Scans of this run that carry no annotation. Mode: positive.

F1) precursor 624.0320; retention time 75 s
# ++++ (> 60 %)
622.0294
# ++ (5–25 %)
291.9406, 393.9703, 477.9883, 540.0071, 558.0184, 624.0302
# + (≤ 5 %)
226.9730, 243.9355, 267.9311, 269.9430, 274.9357, 287.9561, 290.9249, 331.9517, 351.9579, 413.9760, 415.9770, 455.9864, 475.9884

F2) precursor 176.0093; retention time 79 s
# ++++ (> 60 %)
116.0051
# +++ (25–60 %)
107.0009, 137.0012, 146.0068
# ++ (5–25 %)
97.9949, 98.9952, 101.0018, 107.9957, 116.9998, 118.0006, 125.0098, 126.0085, 147.0051

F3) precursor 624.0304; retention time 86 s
# ++++ (> 60 %)
622.0277
# ++ (5–25 %)
455.9857, 477.9885, 540.0026, 558.0153
# + (≤ 5 %)
204.9769, 207.9819, 227.9299, 247.9318, 269.9364, 287.9480, 289.9427, 291.9430, 331.9562, 332.9413, 349.9569, 351.9581, 352.9373, 373.9607, 393.9673, 394.9763, 413.9760, 415.9680, 475.9887, 622.1287, 624.0385

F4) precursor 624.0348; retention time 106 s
# ++++ (> 60 %)
622.0297
# ++ (5–25 %)
331.9505, 393.9674, 455.9901, 475.9930, 540.0029, 558.0172
# + (≤ 5 %)
204.9738, 267.9474, 289.9502, 291.9422, 309.9493, 311.9504, 329.9604, 333.9523, 352.9424, 371.9720, 477.9884, 496.0125, 541.0126, 560.0203

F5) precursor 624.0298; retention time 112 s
# ++++ (> 60 %)
622.0295
# ++ (5–25 %)
393.9753, 455.9895, 475.9900, 540.0103
# + (≤ 5 %)
168.0045, 206.9702, 254.9420, 269.9337, 288.9311, 289.9406, 290.9240, 291.9391, 330.9550, 331.9536, 333.9442, 351.9603, 372.0468, 391.9823, 394.9623, 413.9758, 415.9720, 457.9821, 477.9818, 478.9884, 558.0182

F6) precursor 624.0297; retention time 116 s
# ++++ (> 60 %)
622.0289
# ++ (5–25 %)
331.9536, 333.9537, 351.9600, 455.9829, 477.9922, 540.0042, 558.0123
# + (≤ 5 %)
247.9306, 274.9327, 289.9422, 311.9404, 349.9629, 393.9673, 413.9753, 457.9886, 475.9908, 540.9995, 624.0381

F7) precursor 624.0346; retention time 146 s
# ++++ (> 60 %)
622.0286
# ++ (5–25 %)
287.9503, 351.9597, 393.9653, 415.9714, 475.9898, 477.9855, 540.0048
# + (≤ 5 %)
125.9922, 227.9270, 248.9832, 289.9418, 311.9525, 316.9332, 329.9679, 331.9525, 333.9528, 354.9276, 396.9492, 413.9766, 455.9864, 457.0053, 457.9815, 479.0023, 541.0054, 558.0140, 624.0286

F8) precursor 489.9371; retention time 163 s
# ++++ (> 60 %)
245.9541, 489.9375
# +++ (25–60 %)
372.8574
# ++ (5–25 %)
118.0858, 246.9583
# + (≤ 5 %)
118.0414, 119.0495, 373.8606

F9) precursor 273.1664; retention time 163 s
# ++++ (> 60 %)
273.1660
# ++ (5–25 %)
105.0702, 107.0456, 151.0784, 193.1269, 197.1168, 205.0499, 271.1533

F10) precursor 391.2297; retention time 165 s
# ++++ (> 60 %)
391.2310
# ++ (5–25 %)
149.0217, 149.0585, 167.0318, 389.2128
# + (≤ 5 %)
105.0698, 153.0547, 164.1073, 272.1366, 313.1452, 315.1418

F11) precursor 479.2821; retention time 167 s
# ++++ (> 60 %)
479.2820
# ++ (5–25 %)
271.1143, 323.8654, 450.7675, 477.2586
# + (≤ 5 %)
185.1168, 371.2901

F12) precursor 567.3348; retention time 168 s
# ++++ (> 60 %)
567.3343
# ++ (5–25 %)
185.1176, 323.8624, 323.9025, 325.8628, 403.1716, 450.7710, 565.3101
# + (≤ 5 %)
244.9529

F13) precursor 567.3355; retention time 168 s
# ++++ (> 60 %)
567.3353
# ++ (5–25 %)
325.8619, 450.7629, 565.3157
# + (≤ 5 %)
245.9530, 323.8633

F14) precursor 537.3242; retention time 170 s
# ++++ (> 60 %)
537.3225
# ++ (5–25 %)
535.3089
# + (≤ 5 %)
105.0716, 243.1381, 247.1215, 307.1513, 504.1864, 517.3486, 535.2789

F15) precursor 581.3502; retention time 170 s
# ++++ (> 60 %)
581.3483
# ++ (5–25 %)
323.1769, 579.3391
# + (≤ 5 %)
253.1018, 321.1497, 339.0969, 579.2878

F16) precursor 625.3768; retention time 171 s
# ++++ (> 60 %)
622.0296, 625.3745
# ++ (5–25 %)
182.9765, 331.9536, 456.9892, 476.9919, 540.0062, 623.0311, 623.3220
# + (≤ 5 %)
203.0691, 267.9381, 559.0131, 622.1238

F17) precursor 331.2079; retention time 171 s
# ++++ (> 60 %)
331.2080
# ++ (5–25 %)
105.0750, 117.0693, 133.0995, 143.0867, 149.0560, 157.1033, 159.0783, 163.1167, 227.1145, 231.1411, 257.1345, 315.1965, 329.1891

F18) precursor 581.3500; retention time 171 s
# ++++ (> 60 %)
581.3491
# ++ (5–25 %)
407.2028, 483.2544, 579.2529

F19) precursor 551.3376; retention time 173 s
# ++++ (> 60 %)
551.3392
# ++ (5–25 %)
181.0514, 307.1400, 549.2743
# + (≤ 5 %)
283.1573

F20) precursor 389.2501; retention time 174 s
# ++++ (> 60 %)
389.2505
# ++ (5–25 %)
149.0201, 159.1149, 309.1619, 358.1792, 374.2060
# + (≤ 5 %)
105.0707, 129.0702, 149.0570, 152.0509, 157.0967, 327.1006, 329.1846, 387.1752, 387.2859

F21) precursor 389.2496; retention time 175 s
# ++++ (> 60 %)
389.2492
# +++ (25–60 %)
152.0488
# ++ (5–25 %)
117.0699, 135.0234, 149.0220, 154.0428, 167.0303, 210.0836, 223.1272, 241.1329, 372.1824, 373.1977, 387.2295
# + (≤ 5 %)
195.1176, 203.1141, 324.1658, 371.1796, 387.1759

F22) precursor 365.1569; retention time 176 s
# ++++ (> 60 %)
365.1559
# ++ (5–25 %)
155.0819, 157.0978, 159.0799, 161.1348, 164.1177, 165.1234, 179.0669, 363.1472, 363.1803
# + (≤ 5 %)
129.0710, 133.1008, 145.1013, 147.0782, 151.0771, 169.0998, 194.1073, 197.1326, 199.1115, 203.0449, 229.0758, 347.1803

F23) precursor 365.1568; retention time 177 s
# ++++ (> 60 %)
365.1564
# ++ (5–25 %)
117.0693, 119.0841, 133.0633, 145.0675, 167.1038, 171.1157, 239.1244, 254.1344, 260.1512, 270.0959, 297.1817, 333.1978, 363.1409, 363.2066
# + (≤ 5 %)
146.0628, 147.0782, 161.1394, 165.0557, 166.0963, 189.1279, 205.0827, 271.1686

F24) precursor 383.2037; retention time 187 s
# ++++ (> 60 %)
383.2043
# ++ (5–25 %)
105.0683, 147.1112, 154.1275, 163.1066, 170.1162, 177.0934, 185.1654, 188.0508, 205.0789, 267.1606, 364.2089, 381.1806
# + (≤ 5 %)
269.1263, 329.1751, 367.1655

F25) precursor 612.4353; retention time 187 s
# ++++ (> 60 %)
612.4359
# ++ (5–25 %)
594.4276
# + (≤ 5 %)
105.0697, 161.1349, 222.1893, 223.1434, 244.2088, 270.1870, 279.2374, 289.1915, 295.1498, 353.1848, 474.2493, 576.4166, 577.4170, 595.4326, 596.4331

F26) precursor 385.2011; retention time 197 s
# ++++ (> 60 %)
385.2023
# ++ (5–25 %)
158.1542
# + (≤ 5 %)
305.1676, 383.2010

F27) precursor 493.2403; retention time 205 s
# ++++ (> 60 %)
493.2376
# ++ (5–25 %)
409.2136
# + (≤ 5 %)
135.0836

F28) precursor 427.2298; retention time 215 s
# ++++ (> 60 %)
395.2033
# +++ (25–60 %)
396.2062, 427.2289
# ++ (5–25 %)
425.2555
# + (≤ 5 %)
395.0513, 408.2124

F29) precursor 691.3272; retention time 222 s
# ++++ (> 60 %)
691.3283
# +++ (25–60 %)
282.1270
# ++ (5–25 %)
120.0818, 172.1132, 197.0385, 215.0459, 216.1148, 217.1334, 218.1408, 245.1299, 256.1143, 272.1413, 283.1242, 284.1202, 300.1366, 316.1080, 318.1628, 319.1801, 329.1519, 344.1041, 375.1870, 379.1822, 384.1715, 385.1833, 403.2144, 419.2094, 429.1977, 430.1947, 447.2073, 526.2471, 532.2444, 673.3223, 674.3178, 689.3006, 689.3752
# + (≤ 5 %)
420.2086

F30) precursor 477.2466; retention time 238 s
# ++++ (> 60 %)
477.2473
# ++ (5–25 %)
261.1313, 287.1447, 299.2579, 393.2214
# + (≤ 5 %)
262.1348, 288.1467, 391.2095, 475.2672

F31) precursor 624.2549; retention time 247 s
# ++++ (> 60 %)
622.0288
# ++ (5–25 %)
331.9537, 343.1297, 393.9750, 455.9893, 475.9952, 477.9870, 540.0062, 624.2570
# + (≤ 5 %)
289.9400, 290.9309, 329.9659, 336.9413, 349.9644, 413.9778, 415.9649, 416.9673, 558.0233, 567.2531, 579.2516, 592.2231, 621.2260

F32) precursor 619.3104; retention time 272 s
# ++++ (> 60 %)
269.9310, 393.9704, 457.9790, 475.9942, 477.9880, 540.0049, 558.0121, 619.3107
# +++ (25–60 %)
125.9906, 247.9371, 331.9575, 336.9513, 351.9626, 371.9688, 411.9782, 455.9872, 491.2554, 503.2533
# ++ (5–25 %)
274.9322

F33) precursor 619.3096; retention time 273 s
# ++++ (> 60 %)
393.9690, 455.9938, 477.9892, 540.0081, 619.3076
# +++ (25–60 %)
291.9419, 329.9556, 333.9442, 351.9525, 411.9795, 413.9766, 415.9686, 476.0023, 558.0271, 617.3859

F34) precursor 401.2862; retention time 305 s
# ++++ (> 60 %)
296.2946, 401.2864
# ++ (5–25 %)
297.2994, 298.3014, 399.3543
# + (≤ 5 %)
353.6519

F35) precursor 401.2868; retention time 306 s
# ++++ (> 60 %)
401.2860
# +++ (25–60 %)
296.2934
# ++ (5–25 %)
297.2991
# + (≤ 5 %)
173.0926, 298.2992, 399.3535

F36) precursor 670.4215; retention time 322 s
# ++++ (> 60 %)
670.4220
# + (≤ 5 %)
155.0654, 246.1053, 318.1649, 331.1652, 419.2240, 666.4714, 667.4666, 668.4784, 668.7140

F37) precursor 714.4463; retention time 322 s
# ++++ (> 60 %)
713.4442
# +++ (25–60 %)
714.4507

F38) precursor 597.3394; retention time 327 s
# ++++ (> 60 %)
597.3403
# ++ (5–25 %)
553.2999

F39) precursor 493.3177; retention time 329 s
# ++++ (> 60 %)
493.3180
# + (≤ 5 %)
111.0417, 127.0364, 142.0605, 155.0680, 156.0742, 171.0630, 199.0944, 200.1008, 215.0883, 230.1129, 232.0915, 243.1199, 259.1154, 287.1468, 381.1894, 382.1932, 421.2188, 473.3372

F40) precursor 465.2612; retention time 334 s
# ++++ (> 60 %)
465.2625
# ++ (5–25 %)
255.1397, 388.1938, 405.2641
# + (≤ 5 %)
327.1870, 439.2250

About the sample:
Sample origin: Cyanobacteria
Acquired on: maXis
Study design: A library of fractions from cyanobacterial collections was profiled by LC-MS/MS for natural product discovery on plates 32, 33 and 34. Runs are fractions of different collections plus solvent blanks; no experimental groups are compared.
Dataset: Cyanobacteria Plate 32 33 34
Tags: cyanobacterial extracts
